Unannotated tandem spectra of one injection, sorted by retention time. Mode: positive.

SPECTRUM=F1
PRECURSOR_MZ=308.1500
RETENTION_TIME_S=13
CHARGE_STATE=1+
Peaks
239.9200 : 999
225.0225 : 184
224.9864 : 168
223.9920 : 69
223.9456 : 265
179.0484 : 68
162.0222 : 73
124.9228 : 81
84.0809 : 95
76.0217 : 198

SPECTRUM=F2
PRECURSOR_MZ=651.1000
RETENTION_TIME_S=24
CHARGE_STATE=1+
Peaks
500.0466 : 77
306.0483 : 269
288.0374 : 340
178.0610 : 80
176.9949 : 117
162.0665 : 122
152.0569 : 93
112.0505 : 999

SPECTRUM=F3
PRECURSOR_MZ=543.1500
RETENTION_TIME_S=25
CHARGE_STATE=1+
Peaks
477.0961 : 31
291.0707 : 138
275.0746 : 173
189.9611 : 34
159.0278 : 999
136.0617 : 375
84.0809 : 41
70.0654 : 44

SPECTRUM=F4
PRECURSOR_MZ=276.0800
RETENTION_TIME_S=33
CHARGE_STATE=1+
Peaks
258.0645 : 999
253.8795 : 127
218.0698 : 485
208.8834 : 287
204.1653 : 143
200.0603 : 130
197.8915 : 220
146.0125 : 268
130.0508 : 160
128.0022 : 178

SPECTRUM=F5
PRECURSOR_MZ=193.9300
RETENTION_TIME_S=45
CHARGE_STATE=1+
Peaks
193.9299 : 250
188.9245 : 276
170.9142 : 170
135.0440 : 999
107.0492 : 34
58.0656 : 311

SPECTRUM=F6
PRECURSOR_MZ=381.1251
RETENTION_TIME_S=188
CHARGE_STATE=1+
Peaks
293.0794 : 93
292.0766 : 999
260.1066 : 75
194.1001 : 847
192.9768 : 60
162.0677 : 62
138.0372 : 261
85.8932 : 64

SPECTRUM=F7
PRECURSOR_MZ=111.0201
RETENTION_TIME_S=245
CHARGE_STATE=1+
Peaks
98.0073 : 90
97.0096 : 344
89.0020 : 226
88.9523 : 48
88.0043 : 999
87.0042 : 101
70.9582 : 112
70.9421 : 137
69.9343 : 50

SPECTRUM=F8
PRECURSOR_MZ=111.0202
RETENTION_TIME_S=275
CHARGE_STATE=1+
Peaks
98.0072 : 106
97.0096 : 300
89.0020 : 231
88.0043 : 999
87.0041 : 92
78.9991 : 34
70.9581 : 97
70.9421 : 74
69.9343 : 36

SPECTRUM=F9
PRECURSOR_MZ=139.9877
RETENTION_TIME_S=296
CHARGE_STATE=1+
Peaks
139.9880 : 50
116.9719 : 999
98.9613 : 92
74.0966 : 64
57.9352 : 184
56.9652 : 54

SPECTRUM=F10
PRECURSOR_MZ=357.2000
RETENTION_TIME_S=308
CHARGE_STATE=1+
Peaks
357.2039 : 999
339.1927 : 94
115.9641 : 124
89.0266 : 19

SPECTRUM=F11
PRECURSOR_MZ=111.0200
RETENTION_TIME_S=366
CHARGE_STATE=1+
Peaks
98.0073 : 85
97.0096 : 313
89.0020 : 243
88.0043 : 999
87.0041 : 103
78.9991 : 48
70.9581 : 45
70.9421 : 30

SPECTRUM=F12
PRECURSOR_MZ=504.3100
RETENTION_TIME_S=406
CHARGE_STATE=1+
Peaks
504.3066 : 109
462.2658 : 103
461.2634 : 999
443.2522 : 218
341.3055 : 389
195.0034 : 210
176.9901 : 49
164.0092 : 55
120.9662 : 212
94.0822 : 47

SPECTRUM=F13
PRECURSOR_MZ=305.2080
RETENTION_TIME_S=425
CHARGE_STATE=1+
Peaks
305.2090 : 999
258.8880 : 55
228.9557 : 36
207.1741 : 42
93.8894 : 35
93.0697 : 38
81.0699 : 32
50.8956 : 28

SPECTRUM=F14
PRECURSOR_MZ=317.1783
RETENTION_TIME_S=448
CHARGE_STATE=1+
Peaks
317.1785 : 999
177.8148 : 9
175.0277 : 9
133.1016 : 9
110.9750 : 9
91.9782 : 8
80.1038 : 7
72.9596 : 9
63.0897 : 7
56.9652 : 35

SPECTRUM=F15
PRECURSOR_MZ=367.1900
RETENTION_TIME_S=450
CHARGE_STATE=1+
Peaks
321.1568 : 557
303.1460 : 999
285.1354 : 281
189.0056 : 716
177.0055 : 345
174.9898 : 760
173.0107 : 663
158.9951 : 339
131.0000 : 246
116.9718 : 402

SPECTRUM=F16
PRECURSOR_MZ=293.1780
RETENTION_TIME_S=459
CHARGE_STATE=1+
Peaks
293.1782 : 999
187.0162 : 26
72.9601 : 36
72.9378 : 24
71.9523 : 29
56.9652 : 120

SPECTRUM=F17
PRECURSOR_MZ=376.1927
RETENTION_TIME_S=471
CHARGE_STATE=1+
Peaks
336.1683 : 92
335.1665 : 999
334.1680 : 100
333.1505 : 196
331.1342 : 41

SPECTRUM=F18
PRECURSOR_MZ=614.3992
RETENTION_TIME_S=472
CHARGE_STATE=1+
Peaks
335.1622 : 104
334.1591 : 999
332.1432 : 80
278.0959 : 104
277.0883 : 153
275.0722 : 158
128.9635 : 40
90.9478 : 49
72.9375 : 109
55.9348 : 162

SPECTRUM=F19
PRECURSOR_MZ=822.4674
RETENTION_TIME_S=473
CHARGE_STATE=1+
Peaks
822.4601 : 56
677.6985 : 32
430.1742 : 190
328.2304 : 120
327.2264 : 999
184.0735 : 214
162.9067 : 39
88.9975 : 274
62.9822 : 41

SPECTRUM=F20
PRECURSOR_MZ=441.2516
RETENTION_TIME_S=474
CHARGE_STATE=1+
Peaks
425.1281 : 45
395.2468 : 196
340.2268 : 49
339.2204 : 999
322.2136 : 84
321.2104 : 784
304.1081 : 47
174.0858 : 42
79.9474 : 36
57.0705 : 33

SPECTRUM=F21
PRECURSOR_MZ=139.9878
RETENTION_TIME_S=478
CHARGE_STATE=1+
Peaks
139.9877 : 49
116.9718 : 999
98.9612 : 98
74.0966 : 58
57.9352 : 159

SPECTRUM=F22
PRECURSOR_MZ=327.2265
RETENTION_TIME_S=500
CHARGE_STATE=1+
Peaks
327.2266 : 999
83.7771 : 70
60.4459 : 57
57.3733 : 81
55.5737 : 55

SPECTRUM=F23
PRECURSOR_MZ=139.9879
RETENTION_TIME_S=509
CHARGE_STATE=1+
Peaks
139.9879 : 56
116.9719 : 999
98.9613 : 104
74.0967 : 87
57.9353 : 180

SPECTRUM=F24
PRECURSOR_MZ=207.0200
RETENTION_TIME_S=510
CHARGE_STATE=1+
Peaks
184.0016 : 118
165.9909 : 72
156.9911 : 47
133.9748 : 219
116.9725 : 47
115.9641 : 999

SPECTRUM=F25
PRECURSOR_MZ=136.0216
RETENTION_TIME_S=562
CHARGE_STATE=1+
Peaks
136.0217 : 999
118.9674 : 17
109.0761 : 146
96.0683 : 17
95.0603 : 62

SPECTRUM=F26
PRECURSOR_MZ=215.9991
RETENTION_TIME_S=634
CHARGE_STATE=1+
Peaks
173.9891 : 367
158.1866 : 57
111.8509 : 59
87.9771 : 999
65.0677 : 45

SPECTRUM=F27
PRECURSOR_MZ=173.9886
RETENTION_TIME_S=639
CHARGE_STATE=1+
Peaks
132.0806 : 999
118.9677 : 235
87.9771 : 208

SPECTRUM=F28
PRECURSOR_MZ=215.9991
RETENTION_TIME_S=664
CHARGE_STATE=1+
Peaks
173.9892 : 311
119.1538 : 42
113.0228 : 45
87.9769 : 999

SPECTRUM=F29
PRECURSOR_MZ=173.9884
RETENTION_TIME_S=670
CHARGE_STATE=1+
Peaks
132.0808 : 999
115.0343 : 428
87.9771 : 643
85.0135 : 442

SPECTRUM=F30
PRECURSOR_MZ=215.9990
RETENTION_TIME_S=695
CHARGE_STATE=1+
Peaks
174.2249 : 57
173.9885 : 527
150.9136 : 58
87.9770 : 999
82.0140 : 54

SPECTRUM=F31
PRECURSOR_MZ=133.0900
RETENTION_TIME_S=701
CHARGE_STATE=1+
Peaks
131.0415 : 49
126.9711 : 45
123.9642 : 522
118.9658 : 51
117.0929 : 47
98.0073 : 89
93.0665 : 46
89.0597 : 999
89.0019 : 377
64.9276 : 555

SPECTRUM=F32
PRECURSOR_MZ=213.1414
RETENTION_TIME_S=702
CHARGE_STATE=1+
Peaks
213.1414 : 999
197.1100 : 71
195.1320 : 106
168.9180 : 54
145.0427 : 325
131.0270 : 56
129.0481 : 93
112.0260 : 46
89.9260 : 51

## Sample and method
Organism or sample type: Mus musculus
MS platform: Q Exactive
Preparation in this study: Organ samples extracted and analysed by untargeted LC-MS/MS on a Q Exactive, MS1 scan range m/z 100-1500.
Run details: sex: female; material: thymus
Title: ABX 3D Mouse Plates 22-28
